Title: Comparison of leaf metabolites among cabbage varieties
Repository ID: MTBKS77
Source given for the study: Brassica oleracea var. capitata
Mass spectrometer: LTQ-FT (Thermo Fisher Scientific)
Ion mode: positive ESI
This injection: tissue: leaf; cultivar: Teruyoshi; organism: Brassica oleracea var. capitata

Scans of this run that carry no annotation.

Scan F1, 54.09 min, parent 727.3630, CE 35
220.905(0.07) 272.907(0.32) 295.088(0.10) 311.304(0.19) 313.057(0.11) 369.201(0.06) 370.180(0.29) 387.465(0.10) 391.198(0.04) 445.165(0.08) 448.122(0.05) 503.749(0.05) 525.340(0.21) 551.352(0.07) 593.618(0.18) 597.537(0.05) 601.111(0.14) 609.197(0.85) 610.211(0.25) 614.300(0.17) 615.202(0.54) 618.283(0.18) 628.459(0.27) 636.944(0.41) 639.523(0.12) 653.326(0.08) 661.483(0.15) 666.592(0.16) 667.343(0.24) 669.738(0.17) 679.571(0.11) 681.514(1.00) 682.463(0.13) 695.059(0.08) 709.686(0.21)

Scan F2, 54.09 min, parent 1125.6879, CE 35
864.537(0.03) 995.612(0.08) 996.627(0.05) 1038.652(0.04) 1039.665(0.03) 1065.955(0.13) 1066.702(1.00) 1067.638(0.83) 1096.583(0.04) 1097.641(0.04) 1106.620(0.27) 1107.674(0.20)

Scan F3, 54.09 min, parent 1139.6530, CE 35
1010.523(0.04) 1081.539(1.00) 1121.599(0.40)

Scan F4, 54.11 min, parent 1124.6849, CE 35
994.579(0.07) 995.607(0.08) 1037.635(0.03) 1038.641(0.04) 1065.699(0.92) 1066.631(1.00) 1096.669(0.04) 1105.668(0.21) 1106.757(0.25)

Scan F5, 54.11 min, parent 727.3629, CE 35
311.312(0.03) 319.315(0.05) 335.079(0.05) 397.665(0.03) 453.230(0.08) 471.514(0.07) 474.389(0.03) 501.737(0.10) 506.060(0.08) 531.553(0.08) 569.349(0.15) 596.426(0.06) 597.461(0.08) 609.345(0.29) 610.221(0.26) 612.522(0.14) 613.394(0.10) 614.560(0.10) 615.435(0.14) 628.551(0.06) 639.446(0.09) 659.169(0.08) 667.312(0.13) 681.698(1.00) 695.569(0.07) 697.337(0.05) 708.416(0.09) 709.180(0.29) 709.896(0.03)

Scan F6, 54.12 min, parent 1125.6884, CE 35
995.703(0.06) 996.633(0.06) 1039.591(0.04) 1066.584(0.91) 1067.619(1.00) 1096.655(0.04) 1097.740(0.03) 1106.786(0.21) 1107.709(0.24)

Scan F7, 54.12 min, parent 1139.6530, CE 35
1010.507(0.04) 1081.519(1.00) 1111.630(0.03) 1121.087(0.05) 1121.714(0.35)

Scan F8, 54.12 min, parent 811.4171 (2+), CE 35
666.106(0.11) 667.123(0.03) 680.156(0.52) 680.964(0.13) 723.007(0.11) 727.782(0.03) 728.529(0.04) 736.663(1.00) 737.480(0.24) 787.864(0.07) 788.575(0.17) 793.110(0.08) 793.901(0.04) 801.946(0.05) 1065.543(0.07) 1066.485(0.07) 1164.576(0.13) 1165.616(0.15) 1166.606(0.04) 1221.598(0.04) 1222.516(0.05)

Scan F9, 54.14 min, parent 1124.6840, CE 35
994.671(0.05) 995.569(0.08) 1038.693(0.03) 1065.610(0.62) 1066.629(1.00) 1096.660(0.03) 1105.816(0.17) 1106.738(0.21)

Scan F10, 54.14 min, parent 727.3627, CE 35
238.975(0.06) 311.201(0.03) 313.235(0.05) 375.310(0.03) 401.240(0.10) 417.263(0.32) 425.315(0.09) 429.035(0.03) 433.074(0.05) 448.716(0.05) 472.280(0.05) 476.385(0.04) 480.434(0.03) 497.154(0.03) 521.793(0.13) 551.656(0.04) 554.481(0.04) 555.306(0.15) 559.146(0.11) 592.292(0.03) 597.063(0.04) 597.795(0.05) 600.861(0.10) 609.513(0.14) 610.439(0.13) 612.303(0.17) 614.496(0.16) 615.646(0.13) 635.944(0.03) 663.640(0.04) 666.544(0.04) 681.595(1.00) 683.204(0.04) 686.211(0.03) 708.497(0.15) 725.083(0.09)

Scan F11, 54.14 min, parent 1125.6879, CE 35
995.709(0.05) 996.763(0.07) 1039.564(0.03) 1065.957(0.07) 1066.756(0.58) 1067.624(1.00) 1097.734(0.04) 1106.659(0.10) 1107.627(0.28)

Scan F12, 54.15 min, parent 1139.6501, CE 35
1010.578(0.04) 1053.646(0.03) 1081.608(1.00) 1121.623(0.39)

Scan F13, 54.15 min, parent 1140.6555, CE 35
1010.454(0.03) 1011.553(0.03) 1054.690(0.03) 1081.601(0.89) 1082.608(1.00) 1112.675(0.03) 1121.630(0.30) 1122.600(0.41)

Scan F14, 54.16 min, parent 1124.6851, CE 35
994.531(0.04) 995.580(0.07) 1038.609(0.04) 1065.661(0.54) 1066.623(1.00) 1096.720(0.03) 1105.702(0.14) 1106.638(0.24)

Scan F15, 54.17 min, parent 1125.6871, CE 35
995.650(0.09) 996.660(0.05) 1038.694(0.04) 1039.655(0.03) 1066.062(0.20) 1066.704(1.00) 1067.635(0.86) 1096.625(0.04) 1097.743(0.03) 1106.650(0.28) 1107.643(0.25)

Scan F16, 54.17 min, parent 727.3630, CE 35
390.298(0.04) 447.467(0.09) 453.333(0.13) 469.481(0.06) 485.940(0.04) 499.594(0.04) 515.193(0.05) 529.637(0.03) 555.563(0.09) 575.170(0.04) 597.684(0.15) 609.460(0.04) 610.287(0.06) 614.431(0.07) 615.223(0.06) 615.910(0.03) 623.574(0.05) 681.564(1.00) 709.649(0.15)

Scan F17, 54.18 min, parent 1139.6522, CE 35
1010.656(0.04) 1081.535(1.00) 1121.564(0.40)

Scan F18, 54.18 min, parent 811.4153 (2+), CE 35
308.269(0.04) 666.199(0.20) 666.991(0.05) 680.197(0.65) 681.033(0.22) 722.669(0.17) 723.486(0.04) 728.036(0.07) 736.434(0.73) 737.088(1.00) 737.873(0.05) 788.130(0.28) 789.045(0.13) 793.439(0.18) 794.364(0.03) 801.811(0.06) 994.494(0.04) 995.578(0.06) 1065.515(0.09) 1066.583(0.11) 1164.591(0.18) 1165.588(0.19) 1166.531(0.06) 1221.681(0.07) 1222.621(0.12) 1223.738(0.03)

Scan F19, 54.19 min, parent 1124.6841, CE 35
994.602(0.07) 995.677(0.06) 1038.625(0.03) 1065.666(1.00) 1066.625(0.87) 1095.668(0.04) 1105.718(0.22) 1106.630(0.23)

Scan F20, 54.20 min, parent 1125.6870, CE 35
995.650(0.07) 996.706(0.05) 1066.586(1.00) 1067.615(0.79) 1096.774(0.03) 1106.638(0.21) 1107.619(0.22)

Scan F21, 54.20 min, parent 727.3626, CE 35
223.131(0.04) 369.063(0.05) 375.403(0.07) 380.303(0.09) 426.678(0.05) 463.341(0.03) 469.255(0.04) 469.900(0.03) 471.484(0.06) 473.415(0.06) 474.451(0.03) 484.197(0.06) 486.713(0.04) 501.743(0.09) 503.265(0.04) 551.395(0.14) 562.288(0.03) 597.437(0.21) 598.363(0.07) 609.818(0.08) 610.458(0.12) 614.675(0.08) 615.452(0.07) 623.627(0.04) 669.350(0.04) 673.371(0.05) 681.515(1.00) 699.566(0.04) 708.277(0.15) 709.259(0.08)

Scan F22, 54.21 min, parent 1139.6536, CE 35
1010.674(0.04) 1053.632(0.04) 1080.925(0.09) 1081.591(1.00) 1111.605(0.03) 1121.597(0.41)

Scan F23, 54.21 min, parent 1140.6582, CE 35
1010.555(0.04) 1011.533(0.03) 1054.700(0.03) 1081.614(0.96) 1082.587(1.00) 1121.625(0.33) 1122.625(0.40)

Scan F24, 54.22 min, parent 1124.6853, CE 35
994.556(0.04) 995.595(0.08) 1038.700(0.03) 1065.631(0.50) 1066.600(1.00) 1096.628(0.04) 1105.658(0.10) 1106.656(0.28)

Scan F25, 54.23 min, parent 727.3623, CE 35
250.942(0.04) 255.103(0.03) 331.024(0.05) 365.307(0.07) 375.396(0.04) 419.473(0.04) 458.426(0.13) 459.550(0.05) 471.443(0.06) 509.651(0.07) 512.105(0.09) 515.096(0.06) 532.216(0.04) 540.142(0.05) 559.419(0.04) 598.398(0.07) 602.432(0.03) 611.223(0.05) 613.288(0.05) 615.628(0.11) 635.046(0.08) 636.175(0.13) 662.640(0.06) 667.499(0.06) 668.573(0.03) 669.609(0.05) 680.435(0.05) 681.722(1.00) 685.696(0.04) 699.411(0.05) 708.629(0.11) 709.328(0.04) 711.547(0.06)

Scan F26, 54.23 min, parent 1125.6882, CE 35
995.708(0.05) 996.706(0.05) 1038.631(0.04) 1039.626(0.03) 1066.554(1.00) 1067.622(0.74) 1096.619(0.04) 1106.656(0.24) 1107.607(0.19)

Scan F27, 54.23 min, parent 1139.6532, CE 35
1010.523(0.04) 1053.610(0.04) 1081.022(0.16) 1081.629(1.00) 1121.611(0.42)

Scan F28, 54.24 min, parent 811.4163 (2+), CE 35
666.393(0.17) 679.822(0.13) 680.471(0.55) 681.443(0.04) 723.024(0.15) 728.030(0.04) 736.494(0.51) 737.127(1.00) 788.305(0.14) 789.189(0.05) 793.602(0.12) 794.487(0.07) 802.285(0.05) 994.514(0.03) 1065.399(0.05) 1066.573(0.06) 1164.473(0.10) 1165.511(0.15) 1166.518(0.06) 1221.703(0.04) 1222.627(0.07) 1223.626(0.03)

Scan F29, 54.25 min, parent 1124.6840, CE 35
994.613(0.09) 995.644(0.07) 1037.658(0.04) 1038.681(0.04) 1065.674(1.00) 1066.648(0.99) 1095.675(0.04) 1096.713(0.04) 1105.612(0.22) 1106.630(0.26)

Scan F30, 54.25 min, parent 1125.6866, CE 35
864.520(0.03) 995.654(0.07) 996.630(0.07) 1038.576(0.04) 1039.612(0.04) 1066.041(0.15) 1066.739(0.84) 1067.646(1.00) 1096.625(0.03) 1097.702(0.04) 1106.584(0.19) 1107.663(0.27)

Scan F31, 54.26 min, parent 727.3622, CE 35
236.811(0.13) 299.150(0.10) 320.173(0.11) 351.360(0.08) 359.244(0.05) 362.109(0.08) 369.154(0.09) 387.424(0.09) 416.192(0.07) 425.364(0.05) 439.267(0.06) 441.139(0.09) 453.346(0.26) 463.068(0.15) 509.273(0.09) 519.430(0.09) 544.145(0.07) 545.690(0.10) 546.390(0.19) 559.479(0.16) 569.619(0.26) 591.256(0.05) 598.264(0.34) 609.374(0.16) 610.410(0.27) 613.161(0.04) 614.882(0.33) 615.547(0.07) 626.570(0.11) 641.465(0.25) 653.544(0.08) 657.316(0.12) 659.945(0.25) 681.562(1.00) 708.381(0.17) 709.541(0.93)

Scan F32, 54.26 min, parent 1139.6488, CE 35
1010.501(0.04) 1053.489(0.03) 1081.595(1.00) 1121.583(0.36)

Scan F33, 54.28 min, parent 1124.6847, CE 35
994.576(0.08) 995.651(0.07) 1037.661(0.04) 1038.753(0.04) 1065.628(1.00) 1066.598(0.92) 1095.628(0.05) 1096.678(0.04) 1105.659(0.22) 1106.646(0.22)

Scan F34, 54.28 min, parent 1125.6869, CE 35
995.649(0.09) 996.624(0.06) 1038.744(0.04) 1039.615(0.03) 1066.074(0.19) 1066.696(0.91) 1067.626(1.00) 1096.601(0.04) 1097.660(0.04) 1106.656(0.25) 1107.667(0.27)

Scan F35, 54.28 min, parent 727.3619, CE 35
341.114(0.05) 375.179(0.05) 391.303(0.09) 401.315(0.06) 427.074(0.04) 453.320(0.04) 456.558(0.04) 475.346(0.07) 481.439(0.03) 504.316(0.04) 521.598(0.04) 555.695(0.05) 559.082(0.03) 581.653(0.07) 610.308(0.18) 612.614(0.05) 614.570(0.14) 615.633(0.05) 622.063(0.05) 632.428(0.06) 681.643(1.00)

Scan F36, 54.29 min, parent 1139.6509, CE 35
1010.459(0.04) 1053.538(0.03) 1081.043(0.13) 1081.647(1.00) 1111.654(0.03) 1121.550(0.43)

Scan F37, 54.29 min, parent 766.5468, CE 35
241.036(0.06) 309.256(0.05) 335.329(0.12) 353.178(0.04) 400.475(0.05) 411.224(0.08) 429.285(0.08) 430.709(0.04) 463.560(0.10) 473.419(0.05) 474.392(0.04) 487.586(0.07) 489.258(0.05) 495.488(0.08) 513.241(0.08) 518.062(0.07) 540.380(0.09) 541.378(0.17) 569.453(0.12) 581.885(0.05) 587.515(1.00) 609.239(0.03) 637.316(0.07) 639.668(0.07) 649.608(0.05) 653.252(0.19) 654.524(0.16) 655.586(0.07) 656.348(0.14) 657.128(0.04) 677.264(0.07) 687.250(0.05) 731.496(0.10) 738.441(0.08) 748.024(0.06) 748.987(0.14)

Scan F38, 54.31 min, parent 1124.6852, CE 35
994.565(0.06) 995.662(0.06) 1038.677(0.04) 1065.667(0.60) 1066.611(1.00) 1096.705(0.04) 1105.693(0.14) 1106.659(0.24)

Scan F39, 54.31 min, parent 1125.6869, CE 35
995.622(0.08) 996.633(0.07) 1038.726(0.04) 1039.662(0.04) 1065.972(0.14) 1066.678(1.00) 1067.642(0.92) 1096.687(0.04) 1097.696(0.03) 1106.621(0.24) 1107.649(0.25)

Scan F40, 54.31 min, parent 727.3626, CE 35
265.308(0.06) 319.318(0.03) 365.274(0.10) 366.333(0.12) 375.354(0.07) 399.870(0.05) 425.449(0.17) 442.380(0.28) 479.216(0.07) 497.339(0.06) 525.272(0.20) 562.788(0.04) 565.098(0.05) 568.324(0.09) 570.730(0.04) 591.344(0.10) 596.264(0.07) 597.629(0.17) 609.281(0.43) 610.345(0.42) 611.411(0.05) 614.634(0.05) 628.496(0.03) 641.352(0.18) 670.282(0.03) 681.606(1.00) 682.348(0.14) 683.456(0.07) 695.397(0.09) 708.643(0.06)
